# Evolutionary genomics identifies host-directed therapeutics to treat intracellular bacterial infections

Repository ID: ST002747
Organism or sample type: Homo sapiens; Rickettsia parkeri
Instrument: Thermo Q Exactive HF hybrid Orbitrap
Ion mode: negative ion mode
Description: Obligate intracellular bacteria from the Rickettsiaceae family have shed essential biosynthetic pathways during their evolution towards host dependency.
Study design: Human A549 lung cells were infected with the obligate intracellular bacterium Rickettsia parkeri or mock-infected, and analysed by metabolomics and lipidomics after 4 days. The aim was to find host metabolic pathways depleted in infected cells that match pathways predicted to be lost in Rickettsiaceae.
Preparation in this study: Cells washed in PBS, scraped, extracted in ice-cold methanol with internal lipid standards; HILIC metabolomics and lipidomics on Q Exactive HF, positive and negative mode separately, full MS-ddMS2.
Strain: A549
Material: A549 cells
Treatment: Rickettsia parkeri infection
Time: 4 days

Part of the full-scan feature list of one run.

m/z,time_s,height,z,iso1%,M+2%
367.2440,723,1.4e6,-,-,-
516.4063,723,4.0e5,-,-,-
941.7819,723,3.6e5,-,-,-
831.6583,723,2.6e5,-,-,-
519.1497,723,1.9e5,-,-,-
1180.8638,723,1.8e5,-,-,-
1083.9004,724,4.3e5,-,-,-
403.3067,724,4.0e5,-,-,-
891.6805,724,1.0e6,1,71,-
1134.9096,724,6.6e5,-,-,-
850.6356,724,2.7e5,-,-,-
394.2879,724,2.4e5,-,-,-
307.0777,724,2.2e5,-,-,-
1108.9136,724,3.5e5,1,69,-
942.7868,724,2.7e5,-,-,-
301.7949,724,2.5e5,-,-,-
822.6143,724,2.2e5,1,76,-
874.7081,724,2.1e5,-,-,-
1082.8976,725,5.3e5,-,-,-
1222.9117,725,4.2e5,-,-,-
1018.8668,725,2.7e5,1,41,-
1044.8818,725,2.1e5,1,83,-
1137.8824,725,1.9e5,-,-,-
245.8945,725,2.4e5,-,-,-
396.3928,725,2.1e5,-,-,-
225.9262,725,2.1e5,-,-,-
1064.8879,726,4.7e5,1,70,-
309.2800,726,4.2e5,-,-,-
1135.9103,726,3.7e5,-,-,-
616.5426,726,2.4e5,-,-,-
353.3425,726,2.2e5,-,-,-
277.2172,726,2.1e5,-,-,-
233.1544,726,5.7e5,-,-,-
397.3322,726,2.7e5,-,-,-
283.2568,726,2.6e5,-,-,-
672.4164,726,2.5e5,1,53,-
1038.8714,726,2.4e5,1,63,-
1037.8674,726,2.2e5,-,-,-
223.0279,726,2.1e5,-,-,-
394.2630,727,1.1e6,-,-,-
1031.8807,727,6.1e5,-,-,-
1058.8988,727,1.8e6,1,81,33
1133.9074,727,6.9e5,-,-,-
221.1543,727,6.6e5,1,23,-
778.5963,727,4.5e5,-,-,-
239.2014,727,2.5e5,-,-,-
703.5527,727,2.3e5,-,-,-
1041.9055,727,2.3e5,1,66,-
407.1694,727,1.9e5,-,-,-
1032.8835,727,1.5e6,1,82,-
393.2850,727,7.9e5,-,-,-
227.2012,727,6.9e5,-,-,-
1084.9128,727,5.6e5,1,74,-
1006.8666,727,4.8e5,1,78,-
381.3738,727,4.5e5,-,-,-
1005.8629,727,3.9e5,-,-,-
508.3757,727,2.7e5,-,-,-
993.6939,727,2.1e5,1,73,-
420.3231,728,4.4e5,-,-,-
243.8991,728,5.3e5,-,-,-
624.5772,728,2.9e5,-,-,-
1110.9294,728,2.8e5,1,82,-
425.3637,728,2.4e5,-,-,-
266.2126,728,2.0e5,-,-,-
1060.8347,729,5.4e5,-,-,-
311.2956,729,3.9e5,-,-,-
596.5463,729,2.2e5,-,-,-
561.3039,729,1.9e5,-,-,-
277.1809,729,5.0e5,1,17,-
1076.8523,729,4.9e5,-,-,-
1223.9156,729,3.7e5,-,-,-
301.7897,729,3.4e5,-,-,-
285.2707,729,3.0e5,-,-,-
677.5369,729,2.1e5,-,-,-
417.3226,730,6.9e5,-,-,-
637.5055,730,2.2e5,-,-,-
1072.9145,730,2.1e5,-,-,-
475.4066,730,4.4e5,-,-,-
1061.8347,730,3.7e5,1,40,-
1262.0104,730,2.7e5,1,117,63
1077.8360,730,2.2e5,-,-,-
1191.9258,730,1.9e5,-,-,-
1075.8487,730,1.1e6,-,-,-
519.4062,730,7.1e5,-,-,-
1059.8315,730,6.2e5,-,-,-
1013.8203,730,5.2e5,1,90,54
1092.9183,730,2.8e5,1,87,-
832.6604,730,2.0e5,-,-,-
338.1974,731,3.2e5,-,-,-
708.5281,731,2.0e5,-,-,-
1163.8948,731,1.9e5,1,105,75
1086.9289,731,7.9e5,1,77,-
241.2171,731,6.9e5,1,22,-
625.5056,731,3.2e5,-,-,-
1265.9092,731,2.8e5,-,-,-
383.3168,731,1.9e5,-,-,-
1060.9139,732,1.2e6,1,69,28
310.2025,732,8.9e5,-,-,-
269.2486,732,7.6e5,-,-,-
297.2434,732,6.7e5,-,-,-
1066.9014,732,4.4e5,1,76,-
1112.9430,732,3.6e5,1,103,-
1092.8538,732,2.7e5,-,-,-
1040.8858,732,2.0e5,1,75,-
352.2130,732,1.1e6,-,-,-
292.1919,732,7.3e5,1,26,-
1034.8992,732,6.8e5,1,65,-
369.3009,732,3.4e5,-,-,-
235.1211,732,2.8e5,-,-,-
368.3614,732,2.8e5,-,-,-
301.7955,732,2.4e5,-,-,-
622.4776,732,2.3e5,-,-,-
274.1814,732,1.8e5,-,-,-
1145.9257,733,3.1e5,1,60,-
1120.8820,733,2.8e5,-,-,-
481.3314,733,2.3e5,-,-,-
1295.9513,733,2.1e5,1,80,-
1058.8755,733,2.0e5,-,-,-
1055.8678,733,8.3e5,-,-,-
1093.8524,733,2.2e5,1,49,-
1101.8781,734,1.1e6,-,-,-
395.3893,734,5.4e5,-,-,-
621.4748,734,4.6e5,-,-,-
242.1760,734,3.9e5,-,-,-
1018.9039,734,3.2e5,1,60,-
1094.9324,734,2.7e5,1,60,-
1098.8779,734,2.4e5,1,80,-
1309.9594,734,2.1e5,-,-,-
1484.2223,734,1.9e5,-,-,-
1114.9602,734,4.2e5,1,71,-
1316.0753,734,3.5e5,-,-,-
1091.8516,734,3.0e5,-,-,-
1140.9742,734,2.7e5,1,89,-
1249.9966,734,2.3e5,-,-,-
1338.0002,734,2.3e5,1,45,-
1070.9318,734,2.0e5,-,-,-
301.7866,734,2.0e5,-,-,-
1266.9122,734,1.9e5,1,105,-
1205.9510,734,5.8e5,1,74,47
681.5676,734,3.2e5,-,-,-
269.2123,734,2.9e5,-,-,-
1248.9286,734,1.9e5,1,102,-
1319.0438,734,1.9e5,-,-,-
1102.8805,735,9.8e5,1,63,34
1119.8756,735,4.3e5,-,-,-
389.2912,735,4.2e5,-,-,-
1088.9433,735,3.4e5,1,95,-
1433.1431,735,2.2e5,-,-,-
418.3258,735,2.2e5,-,-,-
1192.9283,735,2.0e5,-,-,-
341.9660,735,1.9e5,-,-,-
1234.9752,735,1.9e5,-,-,-
531.4696,735,8.6e5,-,-,-
339.3267,735,3.5e5,-,-,-
1294.9486,735,2.1e5,-,-,-
1336.9971,735,1.9e5,-,-,-
1249.0013,736,3.4e5,-,-,-
1143.9249,736,1.9e5,-,-,-
279.2329,736,1.4e6,1,21,-
267.2330,736,5.8e5,-,-,-
1433.1622,737,2.7e5,-,-,-
459.3271,737,6.0e5,1,37,-
337.2055,737,4.3e5,-,-,-
1142.9924,737,3.8e5,1,63,-
1308.9601,737,3.1e5,-,-,-
520.4093,737,2.8e5,-,-,-
1373.2318,737,2.5e5,1,67,-
236.1051,737,8.3e5,-,-,-
1376.2060,737,4.5e5,1,50,-
1358.2122,737,3.6e5,1,118,-
1375.2073,737,3.3e5,-,-,-
1247.9968,737,3.3e5,-,-,-
387.2754,737,3.1e5,-,-,-
441.2528,737,2.8e5,-,-,-
1349.1875,737,2.8e5,1,80,-
295.2277,737,2.7e5,-,-,-
310.1770,738,2.2e5,-,-,-
1247.9275,738,2.1e5,-,-,-
1307.9563,738,2.8e5,-,-,-
369.1273,738,1.9e5,-,-,-
1257.0511,739,3.7e5,-,-,-
652.5248,739,2.4e5,-,-,-
654.5406,739,2.4e5,-,-,-
1233.9723,739,2.0e5,-,-,-
321.2104,739,1.9e5,-,-,-
1328.0884,740,5.1e5,1,104,75
1388.1141,740,3.8e5,-,-,-
1426.2763,740,3.5e5,1,122,-
1443.2696,740,3.4e5,1,121,-
680.5559,740,2.8e5,-,-,-
1229.9800,740,2.3e5,-,-,-
705.5668,740,2.3e5,-,-,-
1440.2929,740,1.8e5,-,-,-
1258.0529,740,2.2e5,1,50,-
1370.1346,741,7.6e5,-,-,-
1431.1675,741,5.8e5,-,-,-
1317.0789,741,3.6e5,1,63,-
1256.0486,741,3.3e5,-,-,-
1321.0465,741,2.4e5,-,-,-
1319.0501,741,2.6e5,-,-,-
